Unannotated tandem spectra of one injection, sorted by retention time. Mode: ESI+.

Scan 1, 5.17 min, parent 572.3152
{"mz_array": [89.0596, 101.0617, 120.9590, 124.0799, 133.0822, 141.0654, 147.1010, 193.0480, 230.1623, 230.2469, 231.2489, 233.1346, 234.1579, 240.1599, 289.1425, 290.1459, 291.1404, 317.2081, 328.2000, 330.1705, 365.2046, 485.3046], "intensity_array": [10, 7, 9, 6, 8, 5, 9, 5, 5, 15, 6, 5, 5, 6, 100, 17, 12, 6, 5, 13, 5, 5]}

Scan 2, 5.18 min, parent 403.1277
{"mz_array": [97.1017, 111.9797, 113.9605, 115.9615, 133.0822, 161.1143, 171.1055, 195.0452, 211.9322, 254.2127, 282.1505, 299.1664, 300.1516, 319.2308, 329.1790, 341.1350, 375.1126, 378.3194, 380.1142, 387.2207, 401.2062, 401.2843], "intensity_array": [33, 32, 100, 36, 65, 39, 36, 44, 68, 91, 34, 32, 39, 38, 32, 33, 63, 39, 75, 33, 44, 81]}

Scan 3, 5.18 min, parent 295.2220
{"mz_array": [117.0879, 119.0813, 123.0784, 135.0860, 139.0715, 139.1116, 145.1236, 165.1248, 167.1083, 172.1189, 173.1343, 177.1593, 185.0977, 185.1520, 195.1320, 214.0391, 225.1336, 231.2139, 247.0531, 277.2177, 279.2365, 295.2198], "intensity_array": [15, 22, 17, 17, 22, 31, 26, 28, 34, 16, 22, 17, 19, 23, 21, 17, 17, 29, 20, 100, 31, 41]}

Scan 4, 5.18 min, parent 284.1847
{"mz_array": [85.0632, 97.9630, 125.1001, 127.1110, 164.0572, 167.0853, 187.1133, 195.0756, 196.0824, 197.0988, 198.1331, 209.1008, 222.1573, 225.1257, 240.2340, 241.2358, 247.0788, 249.1789, 253.1620, 267.1728, 268.1740, 269.1744], "intensity_array": [20, 8, 13, 13, 8, 10, 11, 8, 10, 8, 6, 10, 7, 62, 7, 12, 6, 9, 13, 100, 45, 10]}

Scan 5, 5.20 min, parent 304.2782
{"mz_array": [121.0613, 122.0753, 133.1028, 141.1538, 149.1298, 177.9520, 235.2041, 241.1617, 242.2248, 246.1228, 248.1652, 253.2196, 256.2604, 257.1584, 268.1730, 268.2581, 269.1808, 271.1643, 285.1520, 285.1906, 285.2789, 304.2818], "intensity_array": [5, 6, 4, 5, 5, 5, 7, 5, 6, 5, 5, 9, 20, 5, 4, 5, 6, 5, 6, 6, 5, 100]}

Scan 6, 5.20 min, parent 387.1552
{"mz_array": [87.0417, 131.1072, 135.1160, 136.0787, 136.9184, 154.9292, 172.9430, 181.1193, 247.2356, 259.1467, 268.2576, 281.1888, 295.2178, 305.1052, 323.1176, 341.1270, 346.1299, 359.1300, 359.1896, 365.1532, 371.2281, 385.3916], "intensity_array": [16, 15, 14, 14, 15, 12, 12, 11, 14, 10, 19, 15, 11, 18, 22, 100, 11, 27, 12, 12, 16, 16]}

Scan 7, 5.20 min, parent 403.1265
{"mz_array": [113.9603, 131.9732, 157.0995, 187.1124, 189.1150, 193.9198, 194.9191, 201.1479, 211.9198, 223.1437, 260.1329, 301.1584, 307.2017, 339.0933, 355.2475, 377.1467, 380.1188, 381.1205, 385.2623, 398.1260, 401.2827, 403.1313], "intensity_array": [100, 19, 19, 23, 30, 59, 34, 26, 25, 19, 39, 19, 21, 23, 31, 26, 42, 19, 19, 68, 24, 23]}

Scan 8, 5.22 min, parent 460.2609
{"mz_array": [119.0840, 120.0871, 127.0390, 133.0823, 135.0794, 145.0501, 147.0663, 166.1355, 239.1441, 281.1345, 282.1400, 295.1138, 379.3106, 415.2084, 416.2127, 417.2135, 453.7819, 458.3517, 460.2668], "intensity_array": [100, 11, 4, 5, 21, 3, 10, 4, 3, 27, 3, 3, 6, 96, 21, 4, 4, 6, 47]}

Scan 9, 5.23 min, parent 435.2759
{"mz_array": [88.0462, 107.0914, 119.0866, 120.0935, 123.1066, 129.0547, 129.0878, 136.0816, 147.0687, 154.9269, 173.1339, 262.1853, 281.1428, 282.1360, 302.0726, 341.1350, 364.1396, 415.2836, 416.2062, 417.2123, 417.2645, 435.2823], "intensity_array": [14, 17, 57, 20, 17, 18, 18, 23, 19, 15, 13, 22, 24, 21, 15, 20, 21, 25, 25, 17, 41, 100]}

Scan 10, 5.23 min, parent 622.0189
{"mz_array": [133.0861, 146.0906, 176.1788, 188.1277, 193.0502, 204.1157, 206.0980, 206.1369, 213.2316, 234.1562, 290.9327, 311.1430, 415.2174, 477.9848, 494.3977, 495.4235, 538.4316, 539.4443, 539.9958, 619.3897, 619.4143, 622.0273], "intensity_array": [7, 6, 7, 11, 7, 6, 7, 74, 5, 5, 6, 6, 7, 6, 11, 5, 12, 11, 8, 7, 7, 100]}

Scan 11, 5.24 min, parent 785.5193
{"mz_array": [268.2614, 269.2651, 371.3250, 372.3267], "intensity_array": [100, 13, 75, 20]}

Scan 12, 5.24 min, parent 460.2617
{"mz_array": [87.0828, 99.0380, 107.0807, 119.0848, 127.0390, 133.0838, 135.0772, 147.1042, 177.1125, 178.1084, 185.1304, 251.1426, 281.1337, 282.1439, 379.2997, 380.2818, 380.3099, 396.0880, 415.2103, 416.2113, 437.7212, 458.2834], "intensity_array": [8, 6, 9, 97, 7, 6, 41, 15, 9, 7, 8, 6, 23, 14, 13, 8, 7, 6, 100, 28, 6, 8]}

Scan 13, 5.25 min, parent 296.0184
{"mz_array": [95.0812, 137.0577, 143.0865, 155.1105, 161.1303, 187.1473, 193.1217, 214.0416, 215.0483, 217.0426, 221.2007, 249.2225, 250.0153, 251.0136, 252.0164, 277.2272, 278.0103, 279.1162, 279.2282, 280.0095, 280.2353, 296.0227], "intensity_array": [10, 13, 11, 17, 11, 10, 13, 68, 100, 21, 13, 11, 86, 16, 30, 19, 64, 10, 29, 39, 28, 53]}

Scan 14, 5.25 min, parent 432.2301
{"mz_array": [118.0841, 119.0879, 119.1151, 120.0934, 129.0546, 133.0875, 134.0778, 135.0784, 136.0850, 160.1120, 165.1342, 197.1337, 238.1775, 281.1323, 305.1093, 313.2133, 316.1592, 352.2937, 415.2114, 415.2762, 416.2103, 430.3213], "intensity_array": [26, 100, 25, 51, 38, 25, 33, 56, 50, 27, 24, 25, 27, 35, 30, 28, 25, 29, 95, 28, 64, 27]}

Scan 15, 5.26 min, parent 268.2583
{"mz_array": [91.0535, 97.0968, 99.0801, 154.1339, 199.1089, 201.1250, 214.0407, 215.0488, 216.0375, 223.2086, 247.1220, 249.1690, 251.1785, 251.2021], "intensity_array": [70, 53, 39, 41, 42, 46, 34, 100, 47, 33, 51, 58, 42, 34]}

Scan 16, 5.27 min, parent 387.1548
{"mz_array": [105.0693, 113.0334, 115.0831, 127.1455, 136.9183, 149.0964, 161.0965, 171.1324, 215.1292, 263.1023, 305.1093, 322.3098, 323.1171, 325.0095, 326.8695, 341.1229, 355.2830, 359.1498, 364.1410, 367.1873, 368.3154, 371.1913], "intensity_array": [23, 17, 23, 22, 97, 38, 32, 17, 21, 16, 29, 22, 67, 16, 24, 100, 16, 31, 37, 23, 18, 20]}

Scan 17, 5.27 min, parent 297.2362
{"mz_array": [81.0645, 91.0550, 105.0686, 107.0853, 125.0958, 135.0779, 135.1123, 154.0780, 179.1416, 185.1347, 189.1610, 203.1825, 214.0491, 215.0547, 216.0379, 250.2505, 252.0114, 277.2153, 278.2172, 279.2394, 280.2628, 295.2278], "intensity_array": [18, 21, 25, 20, 59, 24, 23, 26, 21, 21, 41, 21, 21, 50, 49, 21, 22, 69, 34, 59, 93, 100]}

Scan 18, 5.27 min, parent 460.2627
{"mz_array": [89.0531, 109.0742, 117.0551, 119.0852, 126.0524, 127.0764, 147.1015, 150.1346, 194.1197, 207.1797, 211.0981, 263.1687, 280.0617, 357.3430, 379.3036, 380.3114, 416.2090, 419.0590, 440.2761, 441.3691, 443.3436, 458.2948], "intensity_array": [11, 19, 15, 14, 15, 11, 10, 11, 17, 10, 11, 11, 15, 10, 100, 12, 13, 11, 13, 10, 11, 18]}

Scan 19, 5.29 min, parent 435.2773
{"mz_array": [89.0600, 102.0635, 121.0391, 133.0865, 139.0503, 139.0728, 139.1116, 141.1354, 185.1314, 213.1596, 239.1530, 240.1104, 243.1707, 247.1557, 272.1861, 312.1027, 342.1303, 375.2379, 416.3233, 417.2773, 418.2693, 419.2671], "intensity_array": [10, 15, 47, 20, 20, 9, 14, 11, 11, 9, 12, 11, 10, 9, 10, 9, 11, 13, 9, 100, 38, 10]}

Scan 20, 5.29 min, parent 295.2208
{"mz_array": [93.0707, 95.0820, 109.0624, 117.0736, 121.0978, 149.1246, 159.1126, 161.1333, 171.0984, 189.1280, 195.1365, 207.1392, 210.2262, 237.1259, 243.2135, 249.2370, 250.0217, 259.2104, 277.2154, 278.2202, 279.2323, 293.2179], "intensity_array": [13, 14, 17, 10, 11, 19, 9, 19, 10, 11, 10, 11, 11, 11, 14, 12, 17, 11, 100, 41, 23, 12]}

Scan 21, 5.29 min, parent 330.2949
{"mz_array": [97.1033, 107.0815, 109.0622, 109.1012, 139.1101, 167.1483, 203.1058, 211.1160, 211.2041, 228.2283, 261.2269, 276.2651, 277.2132, 287.2002, 289.1329, 294.2795, 295.2245, 295.2665, 296.2242, 312.2875, 313.1750, 330.2983], "intensity_array": [15, 9, 9, 23, 16, 9, 11, 8, 10, 11, 10, 10, 19, 9, 14, 100, 17, 18, 9, 19, 13, 20]}

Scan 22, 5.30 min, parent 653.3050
{"mz_array": [111.1127, 133.0862, 149.0234, 190.9515, 195.9623, 213.9664, 270.1312, 283.1762, 293.9237, 303.2231, 305.1131, 311.2148, 317.2114, 323.1198, 335.2081, 341.1245, 341.2157, 346.1166, 491.3120, 547.3352, 568.3902, 636.4205], "intensity_array": [20, 31, 21, 17, 17, 17, 17, 24, 56, 23, 35, 19, 20, 100, 23, 38, 18, 17, 31, 18, 18, 18]}

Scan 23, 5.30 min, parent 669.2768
{"mz_array": [89.0564, 133.0822, 168.1037, 191.1319, 193.9192, 211.9278, 231.9425, 235.9566, 241.1223, 259.1349, 325.2217, 335.2139, 342.1478, 362.1108, 374.1889, 380.0548, 380.1209, 398.1347, 403.1301, 404.1395, 549.2905, 549.3336], "intensity_array": [20, 22, 21, 19, 55, 67, 27, 19, 30, 29, 23, 18, 22, 34, 19, 19, 99, 21, 100, 22, 28, 26]}

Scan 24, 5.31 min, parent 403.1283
{"mz_array": [89.0598, 113.9620, 131.9711, 175.1083, 177.1075, 205.1201, 217.1893, 241.1098, 259.1338, 299.9456, 300.1570, 316.1773, 319.0811, 321.0701, 323.2523, 331.1990, 357.0970, 375.1681, 380.1147, 398.1341, 401.2491, 403.1310], "intensity_array": [29, 96, 100, 22, 26, 22, 26, 23, 39, 23, 25, 24, 22, 25, 43, 22, 30, 25, 81, 50, 43, 22]}

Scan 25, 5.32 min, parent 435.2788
{"mz_array": [101.0576, 121.0375, 133.0872, 139.0521, 183.0998, 205.0461, 206.0515, 239.1535, 252.1408, 253.1897, 256.9503, 259.2399, 325.1537, 328.2526, 341.1324, 364.1549, 375.2108, 415.3178, 418.2784, 427.2647, 432.1565, 435.2782], "intensity_array": [58, 31, 27, 46, 29, 24, 26, 30, 30, 27, 33, 40, 27, 33, 25, 62, 25, 26, 30, 28, 25, 100]}

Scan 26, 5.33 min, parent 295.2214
{"mz_array": [125.0956, 133.1008, 135.0777, 139.0751, 139.1121, 147.1268, 153.1236, 161.1288, 171.1028, 173.1125, 189.1130, 192.1786, 195.1394, 241.2031, 252.2037, 255.0896, 259.2063, 277.2162, 277.2785, 278.2173, 279.2272, 295.2246], "intensity_array": [19, 13, 10, 9, 18, 8, 14, 7, 14, 8, 12, 7, 18, 7, 10, 12, 10, 100, 9, 18, 14, 39]}

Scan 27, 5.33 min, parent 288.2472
{"mz_array": [106.0842, 120.9532, 226.2155, 227.2005, 227.2229], "intensity_array": [21, 4, 100, 4, 10]}

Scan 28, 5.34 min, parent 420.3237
{"mz_array": [101.0588, 178.0831, 191.1421, 225.1994, 227.9687, 238.1586, 261.1399, 265.1859, 270.2401, 271.2371, 272.2465, 302.0645, 303.2232, 314.2615, 315.2704, 317.0497, 329.2069, 358.2919, 402.3215, 403.3232, 404.3257, 420.3268], "intensity_array": [9, 13, 10, 21, 12, 27, 15, 10, 100, 23, 29, 9, 10, 50, 20, 10, 13, 68, 75, 46, 11, 77]}

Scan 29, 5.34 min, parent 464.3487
{"mz_array": [83.0855, 120.0827, 133.0877, 176.1256, 195.1272, 223.1519, 226.2123, 270.2405, 271.2451, 272.2435, 282.1916, 283.1844, 314.2671, 315.2744, 358.2928, 359.3055, 360.2991, 402.3198, 403.3226, 427.3183, 446.3457, 447.3490], "intensity_array": [5, 4, 8, 8, 4, 4, 11, 41, 19, 4, 10, 4, 100, 19, 72, 12, 7, 33, 11, 4, 48, 12]}

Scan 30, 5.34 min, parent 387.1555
{"mz_array": [85.0976, 136.9199, 189.1540, 195.0698, 203.1864, 211.1050, 254.2483, 272.8282, 292.2321, 293.2072, 305.1099, 311.1944, 323.1144, 341.1303, 342.1036, 344.1591, 346.1518, 358.9308, 359.1402, 364.1377, 370.2196, 385.3501], "intensity_array": [21, 66, 22, 25, 19, 24, 16, 18, 15, 18, 22, 14, 18, 100, 14, 17, 22, 18, 19, 37, 18, 22]}

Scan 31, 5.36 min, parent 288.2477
{"mz_array": [106.0849, 120.9538, 121.0139, 161.1302, 163.1400, 167.1377, 189.1303, 189.1626, 203.1376, 226.2157, 227.1839, 227.2129, 241.2391, 243.1713, 264.8826, 268.2635, 269.2697, 270.1907, 271.1686], "intensity_array": [6, 6, 4, 4, 3, 4, 6, 5, 3, 100, 3, 15, 3, 5, 4, 4, 8, 5, 5]}

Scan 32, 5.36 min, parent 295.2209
{"mz_array": [91.0518, 93.0668, 107.0901, 135.1218, 149.1419, 161.1277, 167.1044, 170.0745, 171.1162, 171.1807, 175.1463, 179.1382, 189.1308, 195.1366, 217.1889, 237.1842, 277.2139, 278.2218, 279.2328, 293.1690, 293.2072, 295.2205], "intensity_array": [15, 14, 18, 14, 18, 27, 16, 15, 19, 17, 17, 20, 13, 30, 15, 14, 100, 15, 46, 14, 12, 69]}

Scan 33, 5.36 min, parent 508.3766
{"mz_array": [89.0587, 93.0647, 176.1236, 194.1316, 226.2123, 245.2350, 253.1922, 270.2380, 271.2456, 303.2509, 314.2712, 315.2741, 326.2171, 358.2946, 359.2980, 360.2957, 402.3176, 403.3270, 446.3470, 447.3469, 490.3683, 491.3730], "intensity_array": [5, 5, 9, 5, 9, 5, 8, 43, 9, 6, 90, 15, 7, 100, 26, 6, 100, 23, 38, 9, 56, 6]}

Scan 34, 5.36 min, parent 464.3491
{"mz_array": [101.0577, 103.0564, 131.0449, 136.9221, 151.1146, 183.1068, 226.2215, 227.2194, 270.2418, 271.2535, 282.1861, 283.1673, 314.2687, 358.2904, 359.2892, 359.3677, 402.3455, 403.3382, 430.7944, 446.3471, 447.3678, 462.2974], "intensity_array": [19, 21, 21, 17, 25, 18, 40, 18, 52, 28, 17, 19, 77, 61, 16, 17, 27, 23, 18, 100, 17, 18]}

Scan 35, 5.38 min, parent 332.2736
{"mz_array": [150.1105, 226.2153, 227.2198], "intensity_array": [6, 100, 17]}

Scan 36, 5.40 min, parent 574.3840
{"mz_array": [89.0596, 116.0838, 120.9556, 161.1147, 166.1245, 177.1184, 181.9768, 206.1418, 224.0600, 289.1437, 290.1496, 294.1922, 308.2506, 311.1254, 318.6984, 331.2200, 341.2453, 373.2190, 393.2110, 445.3196, 571.8246, 574.3917], "intensity_array": [23, 12, 12, 17, 12, 14, 12, 12, 11, 27, 11, 10, 12, 37, 14, 14, 13, 14, 11, 11, 12, 100]}

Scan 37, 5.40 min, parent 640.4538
{"mz_array": [133.0875, 202.1340, 219.1628, 241.1988, 314.2620, 320.1925, 335.2105, 341.2139, 358.2930, 373.2141, 402.3182, 403.3068, 403.3409, 446.3473, 479.7933, 490.3644, 491.3828, 502.2901, 534.3979, 593.2998, 596.4277, 640.4590], "intensity_array": [13, 13, 14, 13, 14, 15, 12, 14, 38, 13, 55, 24, 14, 100, 14, 34, 33, 16, 24, 13, 14, 74]}

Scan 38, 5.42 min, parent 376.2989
{"mz_array": [194.1376, 226.2151, 227.2174, 376.3042], "intensity_array": [8, 100, 11, 27]}

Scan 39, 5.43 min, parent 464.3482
{"mz_array": [226.2149, 227.2192, 420.3347], "intensity_array": [100, 17, 5]}

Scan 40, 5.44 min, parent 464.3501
{"mz_array": [109.0975, 133.0808, 159.1202, 197.1875, 226.2143, 227.1738, 227.2204, 235.1445, 249.1848, 251.1217, 277.2030, 282.2025, 293.2044, 295.1862, 321.8797, 337.1133, 390.2263, 398.1767, 420.3247, 441.2090, 447.3444, 462.3062], "intensity_array": [5, 4, 4, 4, 100, 3, 9, 4, 3, 3, 4, 7, 5, 4, 4, 4, 4, 4, 4, 5, 3, 7]}

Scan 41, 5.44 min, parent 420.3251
{"mz_array": [87.0416, 115.0392, 120.0910, 124.0810, 139.0353, 152.1134, 173.0935, 213.1290, 226.2165, 227.2157, 234.9218, 268.2276, 277.0945, 318.2709, 323.8861, 336.1757, 337.2169, 353.3497, 391.1540, 403.2519, 404.2674, 420.3289], "intensity_array": [7, 8, 7, 9, 7, 6, 9, 7, 100, 29, 8, 7, 7, 9, 10, 7, 8, 6, 11, 10, 9, 75]}

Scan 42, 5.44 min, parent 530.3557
{"mz_array": [97.0999, 115.9559, 117.0507, 133.0626, 133.0865, 138.0943, 147.0964, 165.0772, 177.1171, 235.1439, 236.9113, 284.1625, 409.2803, 429.2959, 503.8121, 510.3808, 513.0052, 527.2265, 527.3427, 527.8232, 528.1027, 530.3626], "intensity_array": [5, 7, 7, 6, 8, 5, 5, 7, 7, 6, 7, 5, 5, 11, 5, 7, 6, 5, 9, 5, 5, 100]}

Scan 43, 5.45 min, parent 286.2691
{"mz_array": [93.0684, 182.1069, 192.0911, 197.0930, 201.1226, 225.1214, 225.1868, 226.1812, 226.2244, 227.1469, 240.2332, 249.2217, 250.1702, 260.1886, 267.1688, 267.2146, 268.1752, 268.2629, 269.1003, 269.1809, 269.2618, 270.2149], "intensity_array": [11, 12, 9, 10, 9, 10, 13, 9, 13, 13, 22, 10, 9, 10, 13, 10, 9, 100, 10, 10, 27, 11]}

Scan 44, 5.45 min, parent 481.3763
{"mz_array": [81.0312, 103.0756, 184.0671, 191.1035, 219.1129, 226.2149, 227.2234, 269.9088, 282.1975, 303.1968, 305.1582, 353.0957, 365.2310, 371.2290, 373.2050, 385.0911, 445.3016, 462.3234, 464.3574, 465.3594, 478.2996, 479.3107], "intensity_array": [10, 11, 10, 10, 11, 100, 16, 9, 14, 10, 10, 11, 11, 11, 11, 10, 12, 11, 81, 19, 18, 14]}

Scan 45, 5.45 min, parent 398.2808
{"mz_array": [130.0029, 133.0529, 145.1001, 165.0164, 179.0890, 191.1843, 211.1497, 267.2095, 273.1828, 273.2195, 277.1493, 294.2818, 295.2758, 324.7805, 331.2123, 338.3070, 351.1504, 357.1974, 359.2126, 363.3038, 381.2784, 381.3132], "intensity_array": [36, 51, 31, 33, 27, 26, 25, 24, 21, 22, 30, 100, 31, 22, 23, 23, 20, 25, 51, 29, 55, 64]}

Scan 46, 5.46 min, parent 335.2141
{"mz_array": [105.0704, 121.1023, 135.1220, 147.0797, 149.0565, 189.1716, 199.1393, 211.1059, 231.1313, 235.0372, 243.1393, 243.2034, 255.1845, 271.2089, 272.2049, 272.2312, 273.2288, 289.2121, 290.2153, 317.2189, 333.2534, 335.2184], "intensity_array": [11, 10, 8, 9, 12, 9, 9, 8, 8, 9, 16, 9, 9, 19, 20, 10, 13, 15, 10, 13, 9, 100]}

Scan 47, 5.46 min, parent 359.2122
{"mz_array": [102.0533, 123.0272, 131.0818, 140.1462, 141.0902, 149.0560, 155.0776, 177.1644, 223.2032, 241.2145, 246.2328, 248.1297, 258.1468, 262.1198, 283.2734, 289.2109, 301.1783, 301.2063, 307.1129, 313.1558, 341.2111, 357.2077], "intensity_array": [77, 48, 32, 24, 35, 35, 68, 47, 100, 65, 57, 47, 35, 44, 33, 36, 44, 38, 62, 36, 81, 19]}

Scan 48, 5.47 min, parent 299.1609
{"mz_array": [89.0620, 127.0714, 133.0999, 135.1209, 151.1549, 159.0068, 168.1079, 173.1317, 189.1521, 195.1158, 203.1812, 209.1206, 215.1738, 231.1448, 238.1031, 245.1493, 246.2428, 255.2092, 258.2521, 268.2585, 269.2679, 297.1797], "intensity_array": [29, 22, 43, 27, 25, 30, 31, 35, 22, 30, 48, 25, 22, 21, 21, 32, 24, 100, 32, 32, 32, 29]}

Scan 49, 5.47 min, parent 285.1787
{"mz_array": [85.0644, 110.1075, 159.0804, 179.0515, 181.0997, 183.0435, 183.0845, 197.0975, 197.1259, 225.1269, 240.2663, 241.2343, 242.1046, 267.1696, 267.2190, 268.1827, 268.2667, 273.8906, 283.2192, 283.2413, 283.2833, 285.1791], "intensity_array": [36, 14, 21, 17, 12, 9, 7, 6, 6, 51, 9, 13, 8, 100, 12, 12, 17, 6, 8, 13, 6, 30]}

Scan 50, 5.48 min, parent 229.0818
{"mz_array": [175.1426, 191.1777, 192.1772, 227.1808], "intensity_array": [33, 100, 48, 51]}

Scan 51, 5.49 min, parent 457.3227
{"mz_array": [121.0977, 167.1053, 173.1301, 187.1458, 189.1622, 201.1621, 203.1869, 235.1723, 247.1704, 263.2048, 283.2816, 306.2062, 375.3035, 393.3188, 394.3259, 411.3227, 412.3294, 413.3255, 418.1459, 439.3205, 440.3228, 457.3288], "intensity_array": [18, 33, 20, 41, 16, 45, 25, 29, 22, 19, 25, 40, 26, 36, 20, 100, 45, 18, 16, 54, 17, 99]}

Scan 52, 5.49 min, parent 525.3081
{"mz_array": [89.0617, 106.0616, 131.1028, 185.1334, 186.1147, 247.1515, 265.1650, 284.2176, 285.2293, 327.2044, 337.2706, 343.2100, 365.3652, 407.2184, 445.3104, 446.1104, 446.3159, 457.3293, 461.3336, 494.2725, 506.0650, 515.3503], "intensity_array": [6, 6, 7, 4, 5, 4, 4, 4, 4, 5, 4, 9, 5, 4, 100, 5, 27, 9, 5, 5, 4, 6]}

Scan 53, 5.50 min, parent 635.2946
{"mz_array": [89.0602, 117.0890, 125.0848, 127.1501, 133.0855, 178.1235, 191.1224, 206.1366, 220.1570, 229.2161, 248.2569, 265.1642, 286.1427, 307.1994, 335.1940, 340.1950, 355.1520, 555.4078, 556.4171, 557.4012, 557.4347, 632.4265], "intensity_array": [15, 8, 7, 7, 16, 9, 9, 19, 8, 21, 9, 13, 7, 8, 8, 7, 9, 100, 34, 8, 8, 10]}

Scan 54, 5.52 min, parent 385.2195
{"mz_array": [81.0676, 85.0998, 87.0467, 151.0982, 193.0893, 230.1590, 243.0995, 245.0971, 273.2017, 278.1973, 288.2662, 295.2388, 305.2670, 306.2691, 319.1588, 322.3110, 347.3228, 349.1589, 359.0396, 367.2613, 369.2798, 383.3553], "intensity_array": [14, 15, 15, 43, 12, 13, 10, 12, 16, 18, 14, 12, 100, 15, 11, 13, 16, 15, 13, 13, 13, 18]}

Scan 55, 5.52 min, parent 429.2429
{"mz_array": [89.0600, 155.1770, 177.1068, 195.1196, 225.1515, 243.1634, 261.1736, 269.1757, 275.2180, 287.1986, 305.2184, 329.2123, 349.1328, 349.2934, 349.3596, 350.1417, 350.3031, 351.3081, 367.1466, 368.1462, 408.1671, 411.2801], "intensity_array": [13, 6, 10, 10, 10, 9, 7, 11, 6, 9, 7, 5, 12, 100, 8, 11, 19, 9, 45, 11, 9, 7]}

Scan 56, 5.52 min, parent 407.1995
{"mz_array": [101.0620, 109.1004, 199.1682, 211.1586, 239.1060, 285.1254, 285.1636, 302.1804, 303.1626, 318.2163, 319.2180, 326.1699, 327.2499, 328.2562, 344.1848, 346.1842, 367.1067, 383.1157, 403.1381, 403.1832, 405.2688, 407.2033], "intensity_array": [11, 12, 11, 13, 9, 14, 16, 12, 24, 11, 12, 10, 100, 23, 16, 10, 17, 24, 14, 14, 9, 22]}

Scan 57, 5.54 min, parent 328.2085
{"mz_array": [99.1116, 109.0991, 169.1957, 193.1234, 199.1510, 231.2308, 232.2302, 248.2560, 250.2693, 268.2608, 269.2650, 326.2178], "intensity_array": [4, 4, 12, 3, 4, 30, 4, 34, 3, 100, 9, 3]}

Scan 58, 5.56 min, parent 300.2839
{"mz_array": [104.0705, 133.0986, 155.0844, 159.1153, 169.0998, 173.1316, 183.1164, 185.1314, 196.1215, 197.1319, 211.1473, 221.1323, 253.1938, 254.1969, 281.1893, 300.2880], "intensity_array": [3, 2, 6, 2, 2, 3, 2, 2, 2, 4, 9, 1, 37, 9, 5, 100]}

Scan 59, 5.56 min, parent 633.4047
{"mz_array": [123.1231, 133.0847, 176.1166, 253.2105, 254.2162, 271.2081, 283.1782, 303.2333, 307.2019, 317.2095, 318.2140, 319.2185, 321.1826, 327.2009, 371.2210, 459.2802, 633.4105], "intensity_array": [4, 11, 4, 29, 8, 6, 3, 4, 10, 100, 20, 5, 12, 6, 3, 5, 5]}

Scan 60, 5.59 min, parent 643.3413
{"mz_array": [253.2121, 254.2171, 294.2325, 333.1700, 335.2199], "intensity_array": [100, 13, 4, 14, 4]}

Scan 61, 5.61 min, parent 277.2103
{"mz_array": [83.0451, 91.0530, 93.0684, 106.0714, 107.0700, 121.1013, 135.0876, 143.0657, 143.0836, 145.0987, 159.1199, 173.1314, 176.1196, 191.1494, 192.0818, 193.1010, 209.1538, 221.1141, 232.1471, 259.1971, 261.1850, 277.2124], "intensity_array": [6, 8, 9, 7, 6, 27, 8, 9, 7, 7, 8, 9, 7, 10, 6, 8, 6, 15, 6, 7, 7, 100]}

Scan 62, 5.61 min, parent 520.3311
{"mz_array": [89.0610, 156.1826, 173.1090, 176.1192, 184.0726, 185.0733, 185.1316, 186.1086, 188.1237, 199.2052, 233.1360, 284.2219, 305.1571, 307.1953, 308.2963, 313.2219, 351.1302, 361.7246, 393.3130, 437.3539, 438.3808, 439.3727], "intensity_array": [14, 6, 6, 10, 100, 16, 7, 6, 6, 9, 7, 12, 8, 6, 9, 7, 7, 7, 8, 28, 68, 19]}

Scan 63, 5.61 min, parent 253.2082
{"mz_array": [97.0960, 150.1354, 161.1351, 211.1408, 213.1322, 225.1555, 237.2195, 253.2118], "intensity_array": [19, 25, 46, 13, 7, 14, 14, 100]}

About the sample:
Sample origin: Homo sapiens
Mass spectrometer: maXis
Preparation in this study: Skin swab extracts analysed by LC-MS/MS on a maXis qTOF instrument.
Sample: material: skin swab extract
Dataset: skin swabs
Keywords: skin swabs, lesions
